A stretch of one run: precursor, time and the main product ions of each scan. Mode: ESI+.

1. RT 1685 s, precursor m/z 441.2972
medium at m/z 57.0120, 97.1280, 159.0620, 180.9590, 265.2180, 328.1250, 351.9540, 381.3351, 384.2710.
strong at m/z 329.1300, 352.2570, 385.0910.
very strong at m/z 99.0331, 441.3030.

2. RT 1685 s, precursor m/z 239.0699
medium at m/z 66.9530, 71.0181, 163.0090.
strong at m/z 73.0100, 81.0660, 89.0930, 95.1071, 105.0070, 109.0201, 123.0810, 133.0750.
very strong at m/z 56.9450, 91.0550, 221.1320.

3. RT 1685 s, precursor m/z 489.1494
medium at m/z 119.1050, 148.9020, 321.1880, 328.2640, 401.3851, 418.4280.
strong at m/z 400.9210, 411.0710, 418.9700, 433.2580, 471.4310.
very strong at m/z 105.0020, 122.9940, 377.1860.

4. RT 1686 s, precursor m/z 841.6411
medium at m/z 86.0140.
strong at m/z 185.0750, 186.0040.
very strong at m/z 184.0840.

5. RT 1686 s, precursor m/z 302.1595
weak at m/z 68.9831, 94.9390, 125.0470.
medium at m/z 54.9620, 56.9940, 102.0750, 123.0611, 140.9281, 163.0560, 213.0630.
very strong at m/z 99.0640.

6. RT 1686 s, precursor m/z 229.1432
medium at m/z 57.0190, 83.0540, 88.0891, 95.1100, 100.9990, 105.0690, 107.9150, 108.9960, 114.0890, 115.0720, 151.0491.
strong at m/z 54.9781, 69.0340.
very strong at m/z 100.0171.

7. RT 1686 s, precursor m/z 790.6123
weak at m/z 86.0640.
medium at m/z 185.0710, 186.0961.
strong at m/z 184.0791, 774.4100.
very strong at m/z 314.3000.

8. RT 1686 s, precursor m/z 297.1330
strong at m/z 54.9301, 56.9471, 69.0220, 71.0361, 81.0410, 83.0710, 91.0240, 93.0360, 95.0520, 226.0190, 279.1720, 282.9780.
very strong at m/z 225.0780, 227.0051.

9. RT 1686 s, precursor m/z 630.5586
weak at m/z 85.1040.
medium at m/z 66.9690, 70.9850, 86.1000, 95.0580, 97.1150, 109.0770, 250.1620, 264.3160, 280.1580, 341.3680, 342.4041.
strong at m/z 262.2451.
very strong at m/z 184.0531.

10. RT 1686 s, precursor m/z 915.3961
strong at m/z 201.1091, 267.8741, 287.1280, 307.7280, 505.7310, 528.1490, 528.4640, 589.4750, 729.3741, 824.8240, 869.6130, 873.4090.
very strong at m/z 142.0860, 184.0331.

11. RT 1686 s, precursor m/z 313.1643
weak at m/z 257.1480.
medium at m/z 71.0611, 81.0581, 95.0291, 99.0441.
strong at m/z 56.9740, 148.9870.
very strong at m/z 91.1050.

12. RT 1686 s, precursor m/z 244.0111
weak at m/z 68.9230, 114.0140.
medium at m/z 57.9870, 84.9991, 111.9860, 157.9440, 180.1170, 187.9361, 198.1130, 215.9621, 226.1261.
strong at m/z 159.9281.
very strong at m/z 54.9380, 83.0380.

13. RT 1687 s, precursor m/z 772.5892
medium at m/z 104.8710, 510.4691.
strong at m/z 86.9910.
very strong at m/z 183.8821.

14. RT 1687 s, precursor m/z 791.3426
medium at m/z 86.0481, 262.2690, 651.6130, 733.5450, 775.3110.
strong at m/z 314.2961, 315.3151.
very strong at m/z 184.1071.

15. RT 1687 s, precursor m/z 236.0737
medium at m/z 58.0021, 76.9980, 102.0520, 133.1251, 218.1041.
strong at m/z 56.0630, 56.9170, 95.0610, 103.9721, 105.0951, 179.0691, 180.1490.
very strong at m/z 140.9830, 219.0511.

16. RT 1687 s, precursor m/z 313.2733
medium at m/z 57.9690, 69.0751, 71.1011, 85.0820, 95.1250, 99.0731.
strong at m/z 56.9841, 81.1070, 92.0260, 148.9950, 150.0580.
very strong at m/z 54.9341, 91.1011, 225.1300.

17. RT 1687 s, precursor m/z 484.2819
very strong at m/z 71.0290, 87.1080, 89.1160, 100.9700, 102.0470, 123.1550, 133.0411, 154.8631, 184.0920, 202.0520, 284.7580, 287.2030, 330.3320, 412.3941.

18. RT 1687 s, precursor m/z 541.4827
medium at m/z 71.0440, 85.0430, 95.0700, 109.0270, 211.1940, 239.2171.
strong at m/z 123.1050, 340.3221, 429.3100, 485.2931.
very strong at m/z 285.2510, 313.2940, 341.2671, 523.4910.

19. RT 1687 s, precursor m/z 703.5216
medium at m/z 339.3290, 340.3271, 591.4420, 647.5081.
very strong at m/z 184.0630.

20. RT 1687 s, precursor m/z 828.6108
weak at m/z 146.9301.
medium at m/z 86.0760, 185.1181, 769.5280.
strong at m/z 645.5460.
very strong at m/z 184.1730.

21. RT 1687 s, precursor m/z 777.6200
weak at m/z 572.6560, 636.6240.
medium at m/z 86.1080, 147.0080, 186.0300, 385.2690, 386.2580, 512.8671, 594.4000, 718.6641, 734.5660, 760.3430.
strong at m/z 184.9841.
very strong at m/z 184.1190.

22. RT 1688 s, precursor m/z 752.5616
weak at m/z 203.2200, 295.3560.
medium at m/z 361.3290, 363.3080, 392.3120, 393.3290, 394.3361.
strong at m/z 185.0150, 362.3080.
very strong at m/z 184.1111.

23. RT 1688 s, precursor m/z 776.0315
medium at m/z 85.9711, 314.3560, 426.8481, 468.9030, 510.8800, 514.8420, 542.8670, 578.9501, 716.0941.
strong at m/z 184.9980, 185.9960, 315.3780, 316.3581.
very strong at m/z 184.0901.

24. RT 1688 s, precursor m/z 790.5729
medium at m/z 86.0801, 186.0721.
strong at m/z 185.0650.
very strong at m/z 184.0491.

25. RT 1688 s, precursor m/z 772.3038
medium at m/z 510.4370.
very strong at m/z 183.9100.

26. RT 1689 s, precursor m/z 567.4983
medium at m/z 68.9980, 71.0751, 81.0960, 83.1010, 95.0490, 97.0940, 109.0770, 123.0410, 265.1991.
strong at m/z 285.3010, 311.2361, 313.2760, 339.3350.
very strong at m/z 549.5250.

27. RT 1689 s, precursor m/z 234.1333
medium at m/z 54.9770, 56.9230, 71.0720, 89.0940, 99.1031, 101.0440, 129.1331, 146.9950, 206.1321.
strong at m/z 83.0250.
very strong at m/z 111.0380, 155.1120, 173.0870, 217.0830.

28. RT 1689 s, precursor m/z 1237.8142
medium at m/z 256.1581, 266.0670, 426.8880, 569.2650, 585.7530, 605.3000, 649.2440, 748.9300, 766.9001, 783.5280.
strong at m/z 575.7500, 589.0410, 604.5750.
very strong at m/z 264.2861.

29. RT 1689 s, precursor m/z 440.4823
weak at m/z 89.0161, 283.3421.
medium at m/z 57.0101, 97.0791, 326.7930, 340.3340, 370.6920, 398.7560.
strong at m/z 327.1290, 383.1121.
very strong at m/z 328.1060, 384.1180.

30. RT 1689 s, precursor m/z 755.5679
medium at m/z 186.0840, 361.2880, 362.3070, 363.2810, 364.2531, 393.3441, 394.3240, 570.6071.
strong at m/z 185.0710.
very strong at m/z 184.0961.

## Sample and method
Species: Homo sapiens
Instrument: Orbitrap Eclipse
Study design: Lipidomics of NIST SRM 1950 reference plasma was used to test a capillary LC/nanoelectrospray method on an Orbitrap Tribrid instrument. MS/MS acquisition in the Orbitrap analyzer was compared with acquisition in the quadrupole linear ion trap (QLT), each in triplicate.
Sample: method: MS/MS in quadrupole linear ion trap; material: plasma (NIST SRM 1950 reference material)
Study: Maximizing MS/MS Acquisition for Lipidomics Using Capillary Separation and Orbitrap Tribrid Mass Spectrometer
